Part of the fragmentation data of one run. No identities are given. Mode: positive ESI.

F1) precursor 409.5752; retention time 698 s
108.087 (6), 109.083 (100), 110.135 (2)

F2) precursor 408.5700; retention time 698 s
108.131 (59), 109.116 (100), 110.033 (2), 142.126 (3), 144.067 (11), 295.324 (2), 296.193 (3), 349.357 (4), 391.358 (6), 400.462 (2)

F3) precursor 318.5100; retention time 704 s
95.129 (100), 108.115 (16), 134.173 (10), 189.117 (4), 272.191 (6), 300.343 (23), 300.961 (4)

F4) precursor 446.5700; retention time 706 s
104.096 (8), 105.087 (5), 128.099 (11), 147.079 (100)

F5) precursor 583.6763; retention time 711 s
219.167 (29), 264.296 (14), 276.269 (10), 281.985 (4), 288.871 (6), 365.147 (7), 415.506 (5), 417.465 (6), 450.279 (5), 497.131 (4), 498.307 (11), 499.315 (14), 501.347 (6), 517.452 (8), 522.315 (12), 523.249 (23), 524.974 (27), 525.656 (100), 527.299 (13), 539.192 (6), 539.796 (7), 540.649 (6), 545.384 (20), 546.182 (5), 547.306 (13), 548.451 (10), 565.439 (10), 566.523 (15)

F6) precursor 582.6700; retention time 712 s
223.945 (6), 326.262 (5), 343.875 (6), 365.707 (6), 381.983 (6), 413.124 (6), 421.495 (12), 453.347 (7), 464.460 (7), 476.431 (6), 497.198 (31), 498.247 (13), 509.179 (6), 519.377 (23), 522.122 (44), 523.378 (37), 524.566 (63), 525.263 (48), 526.241 (100), 527.118 (8), 546.481 (14), 547.506 (15), 550.422 (13), 554.786 (5), 563.705 (5), 564.382 (26), 565.441 (46), 573.824 (9)

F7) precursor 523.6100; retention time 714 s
133.084 (4), 134.090 (4), 136.106 (3), 137.112 (2), 162.110 (5), 163.094 (5), 163.117 (49), 164.100 (3), 164.123 (60), 173.078 (4), 174.084 (2), 191.089 (4), 191.111 (5), 192.095 (4), 192.117 (6), 204.099 (14), 205.105 (86), 206.111 (100), 207.117 (18), 223.138 (25), 224.144 (56), 491.585 (2), 504.595 (8), 505.603 (9), 523.611 (4)

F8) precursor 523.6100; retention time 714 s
163.118 (3), 164.133 (5), 204.155 (2), 205.098 (16), 206.113 (19), 207.118 (4), 223.177 (21), 224.150 (44), 491.530 (100), 503.582 (2), 504.595 (18), 505.573 (22)

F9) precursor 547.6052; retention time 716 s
546.675 (38), 547.625 (100)

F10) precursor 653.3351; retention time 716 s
173.036 (1), 227.047 (4), 229.099 (4), 255.079 (2), 281.130 (5), 283.110 (15), 295.110 (1), 297.125 (2), 311.141 (9), 313.120 (3), 337.193 (6), 339.172 (3), 353.188 (1), 367.204 (9), 369.183 (3), 391.107 (1), 447.170 (3), 541.212 (11), 597.275 (56), 621.310 (2), 653.337 (100)

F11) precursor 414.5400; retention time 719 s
114.074 (4), 115.055 (100), 301.115 (3)

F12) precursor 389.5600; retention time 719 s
89.059 (100), 371.225 (3), 372.345 (2)

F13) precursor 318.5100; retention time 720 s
127.158 (100), 140.175 (12), 142.156 (9), 188.228 (7), 261.285 (7), 270.322 (15), 274.099 (13), 275.297 (8), 283.695 (9)

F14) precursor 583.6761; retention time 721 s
219.134 (73), 265.112 (11), 335.221 (28), 395.315 (12), 430.958 (8), 441.222 (13), 453.306 (11), 454.995 (13), 493.419 (11), 495.473 (8), 497.869 (7), 498.573 (18), 509.765 (13), 523.450 (20), 524.666 (29), 525.610 (100), 526.284 (22), 527.193 (26), 543.996 (9), 545.231 (16), 547.290 (8), 548.484 (8), 552.319 (12), 565.421 (40), 566.411 (50), 567.507 (9), 568.501 (8), 581.939 (13)

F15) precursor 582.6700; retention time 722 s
264.111 (6), 283.160 (13), 299.102 (7), 313.210 (5), 354.314 (8), 393.276 (6), 413.381 (10), 423.963 (8), 452.339 (8), 497.379 (28), 498.376 (21), 513.119 (6), 522.332 (25), 523.183 (30), 524.352 (53), 525.146 (27), 526.113 (100), 527.022 (20), 538.581 (7), 546.312 (9), 547.300 (24), 550.072 (6), 551.046 (15), 553.004 (9), 563.231 (10), 564.389 (36), 565.411 (39), 566.238 (8)

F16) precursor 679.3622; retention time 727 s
221.268 (11), 233.158 (9), 237.072 (12), 321.035 (14), 361.178 (10), 369.260 (16), 375.351 (8), 423.335 (12), 483.452 (9), 491.102 (9), 539.593 (10), 562.457 (12), 563.364 (20), 594.200 (15), 595.650 (16), 597.678 (8), 600.583 (9), 619.179 (49), 620.810 (39), 621.426 (93), 622.495 (14), 643.328 (17), 644.327 (12), 661.355 (90), 662.455 (100), 670.137 (17), 671.035 (11), 676.070 (21)

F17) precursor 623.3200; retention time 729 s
147.117 (2), 148.120 (1), 189.164 (1), 190.167 (1), 223.052 (1), 239.046 (1), 244.997 (2), 246.001 (1), 279.114 (1), 295.110 (1), 296.113 (1), 321.029 (1), 322.032 (1), 377.091 (2), 378.095 (2), 379.097 (1), 433.154 (9), 434.157 (19), 435.160 (13), 566.251 (1), 567.258 (1), 623.317 (100)

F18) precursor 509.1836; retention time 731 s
223.039 (13), 279.075 (8), 397.024 (5), 453.096 (100), 453.791 (2)

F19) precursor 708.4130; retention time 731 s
368.130 (4), 372.294 (9), 408.078 (2), 421.052 (6), 425.401 (9), 460.394 (11), 532.574 (4), 541.340 (13), 586.714 (15), 612.470 (33), 621.345 (70), 622.361 (100), 623.911 (5), 631.468 (17), 645.345 (15), 648.441 (18), 672.601 (8), 673.431 (6), 690.466 (37)

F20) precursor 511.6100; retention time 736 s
108.075 (11), 109.104 (4), 223.042 (7), 224.039 (4), 225.020 (4), 279.170 (3), 280.178 (4), 281.219 (3), 399.105 (4), 405.345 (5), 454.128 (23), 455.113 (89), 456.131 (4), 478.750 (8), 479.577 (100)

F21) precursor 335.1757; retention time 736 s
193.080 (2), 204.973 (4), 213.214 (10), 215.211 (8), 223.024 (23), 231.168 (3), 243.167 (42), 253.183 (2), 269.163 (2), 271.196 (40), 277.217 (8), 279.063 (100), 279.788 (3), 281.090 (7), 305.201 (4), 335.175 (16)

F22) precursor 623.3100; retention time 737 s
147.117 (2), 148.120 (1), 189.163 (1), 190.167 (1), 223.052 (1), 224.053 (1), 244.997 (2), 246.001 (1), 271.205 (1), 272.208 (1), 279.114 (1), 280.117 (1), 295.110 (1), 296.111 (1), 321.028 (1), 377.091 (1), 378.094 (2), 379.098 (1), 433.153 (6), 434.156 (14), 435.159 (12), 454.127 (1), 510.184 (1), 511.191 (1), 567.259 (1), 623.316 (100)

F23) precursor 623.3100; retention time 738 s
215.098 (3), 216.169 (2), 241.160 (4), 242.190 (5), 243.203 (3), 271.228 (6), 272.195 (9), 273.165 (5), 279.106 (3), 280.101 (3), 335.162 (6), 336.207 (8), 337.176 (8), 433.139 (4), 434.144 (9), 435.238 (6), 455.145 (3), 509.220 (3), 510.201 (17), 511.182 (30), 565.392 (2), 566.324 (27), 567.241 (100)

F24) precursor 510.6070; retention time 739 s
108.062 (16), 210.094 (2), 223.088 (9), 224.049 (6), 279.101 (3), 280.100 (5), 398.016 (4), 453.119 (16), 454.118 (85), 455.160 (10), 478.507 (100), 479.166 (2)

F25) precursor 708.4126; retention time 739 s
171.100 (6), 301.964 (8), 308.338 (7), 308.991 (12), 372.992 (11), 429.390 (4), 470.469 (4), 497.445 (12), 565.339 (5), 580.419 (3), 604.138 (8), 606.259 (4), 611.940 (13), 621.274 (100), 622.163 (88), 622.772 (22), 623.580 (11), 626.967 (3), 645.113 (3), 648.655 (20), 650.177 (18), 651.019 (8), 662.299 (6), 672.909 (6), 691.356 (15), 698.020 (4)

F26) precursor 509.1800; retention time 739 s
223.067 (13), 279.129 (9), 397.038 (4), 453.137 (100), 477.572 (4), 509.184 (11)

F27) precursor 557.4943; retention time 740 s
257.021 (85), 258.025 (2), 557.495 (100)

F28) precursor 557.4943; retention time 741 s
257.026 (10), 258.026 (1), 258.997 (1), 557.495 (100)

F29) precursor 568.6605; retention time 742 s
337.170 (3), 359.045 (3), 425.832 (4), 509.181 (9), 510.560 (100), 511.398 (8), 512.266 (21), 527.061 (2), 537.873 (4), 551.539 (6), 560.559 (3)

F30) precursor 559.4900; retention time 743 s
257.021 (21), 258.025 (11), 259.018 (85), 559.492 (100)

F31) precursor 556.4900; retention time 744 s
257.021 (100), 556.489 (30)

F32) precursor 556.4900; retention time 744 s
257.036 (100), 258.023 (3)

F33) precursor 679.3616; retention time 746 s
291.341 (6), 310.325 (7), 338.118 (7), 359.140 (12), 360.096 (6), 499.582 (9), 518.610 (26), 535.469 (6), 536.475 (14), 546.434 (8), 559.603 (90), 561.482 (6), 576.526 (6), 592.577 (6), 594.095 (19), 619.268 (68), 620.836 (11), 621.437 (48), 623.514 (5), 641.327 (16), 643.409 (11), 645.323 (12), 652.696 (7), 659.492 (6), 661.543 (47), 662.370 (72), 663.397 (7), 679.369 (100)

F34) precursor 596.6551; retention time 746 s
243.125 (2), 263.300 (4), 295.057 (4), 296.109 (12), 297.056 (2), 329.353 (2), 340.333 (3), 358.981 (2), 387.426 (3), 456.322 (2), 457.417 (4), 465.417 (4), 467.251 (6), 503.138 (3), 511.494 (12), 535.978 (6), 537.540 (37), 538.576 (100), 539.180 (7), 551.974 (16), 560.438 (12), 562.300 (5), 571.035 (3), 577.793 (6), 578.593 (4), 579.501 (78), 585.928 (4), 587.668 (3)

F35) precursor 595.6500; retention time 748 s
253.068 (7), 296.164 (6), 346.425 (5), 367.187 (10), 387.457 (19), 409.215 (5), 420.307 (7), 451.550 (5), 479.546 (4), 496.526 (8), 507.410 (4), 510.144 (10), 511.276 (10), 513.452 (5), 532.462 (8), 535.313 (17), 536.485 (19), 537.627 (100), 538.405 (6), 539.557 (14), 556.955 (5), 558.247 (7), 559.376 (5), 563.646 (11), 564.498 (12), 577.389 (56), 578.112 (8), 580.477 (9)

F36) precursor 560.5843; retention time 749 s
241.095 (33), 242.098 (4), 259.018 (4), 260.022 (2), 261.015 (4), 560.586 (100)

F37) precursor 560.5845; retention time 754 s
241.095 (34), 242.098 (1), 259.018 (7), 260.022 (1), 560.586 (100)

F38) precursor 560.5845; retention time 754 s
241.103 (100), 242.131 (9), 258.996 (3)

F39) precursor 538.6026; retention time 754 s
177.113 (3), 219.095 (100), 220.077 (67), 221.025 (2), 238.092 (8), 239.176 (6), 431.491 (34), 432.523 (82), 479.571 (9), 497.709 (2), 521.391 (3)

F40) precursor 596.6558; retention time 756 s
94.116 (24), 133.086 (100), 177.130 (23), 244.822 (27), 282.037 (26), 320.803 (25), 324.707 (26), 386.277 (37), 455.540 (31), 546.385 (29), 568.006 (29), 572.868 (24), 572.897 (24)

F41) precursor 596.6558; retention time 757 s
296.193 (4), 311.993 (4), 491.502 (2), 511.001 (3), 521.435 (3), 536.366 (4), 537.659 (2), 538.740 (21), 540.241 (3), 552.647 (2), 554.775 (3), 561.297 (3), 564.318 (3), 577.730 (3), 578.549 (15), 579.554 (100), 580.480 (2), 584.469 (3)

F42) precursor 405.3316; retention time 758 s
85.060 (82), 86.104 (30), 92.085 (44), 99.067 (11), 101.117 (11), 102.072 (24), 113.089 (26), 116.092 (11), 127.058 (26), 132.070 (100), 134.935 (35), 141.118 (16), 148.961 (18), 195.001 (15), 228.144 (8), 239.280 (16), 247.172 (30), 257.274 (8), 261.075 (49), 273.290 (14), 275.094 (55), 289.016 (18), 293.088 (10), 345.258 (12), 349.151 (9), 369.186 (8), 387.319 (46), 388.248 (23)

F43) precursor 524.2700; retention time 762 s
256.015 (25), 257.018 (13), 258.012 (100), 524.274 (59)

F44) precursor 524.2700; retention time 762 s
256.082 (13), 257.046 (8), 257.994 (100)

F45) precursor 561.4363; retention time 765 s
259.018 (56), 260.021 (32), 261.015 (100), 262.018 (2)

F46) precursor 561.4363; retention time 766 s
258.262 (3), 259.018 (78), 260.016 (56), 261.013 (100), 262.049 (3), 503.258 (4), 543.434 (3)

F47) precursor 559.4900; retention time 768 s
257.048 (12), 258.045 (10), 259.010 (100), 259.992 (3), 559.494 (6)

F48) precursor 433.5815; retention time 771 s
133.096 (100), 374.259 (4), 377.235 (3), 400.776 (24)

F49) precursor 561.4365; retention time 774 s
161.937 (5), 175.990 (4), 241.094 (6), 251.835 (4), 258.249 (4), 259.018 (74), 260.022 (38), 261.015 (100), 272.895 (4), 317.313 (5), 383.049 (4), 409.840 (5), 478.872 (4)

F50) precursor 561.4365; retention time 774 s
184.078 (7), 243.870 (4), 258.939 (66), 259.979 (49), 261.090 (92), 262.041 (4), 295.131 (8), 430.996 (6), 433.334 (5), 445.088 (10), 454.307 (5), 475.738 (9), 476.448 (9), 477.163 (6), 479.344 (4), 480.308 (7), 493.718 (4), 500.686 (5), 501.523 (7), 502.760 (14), 503.509 (26), 505.388 (9), 524.501 (5), 525.539 (16), 542.546 (23), 543.546 (14), 544.558 (18), 561.441 (100)

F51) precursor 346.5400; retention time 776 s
119.054 (19), 136.146 (12), 155.182 (100), 180.125 (54), 197.177 (21), 216.177 (11), 234.163 (9), 247.094 (15), 249.310 (20), 260.134 (22), 266.169 (19), 274.024 (40), 283.096 (23), 286.103 (25), 287.842 (18), 288.853 (18), 290.271 (84), 298.685 (12), 304.359 (14), 311.230 (13), 318.235 (12), 326.197 (14), 328.148 (31), 329.177 (18)

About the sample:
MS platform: LTQ Velos ETD
Method: lipidomics LC-MS/MS positive mode
Run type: pooled QC
Data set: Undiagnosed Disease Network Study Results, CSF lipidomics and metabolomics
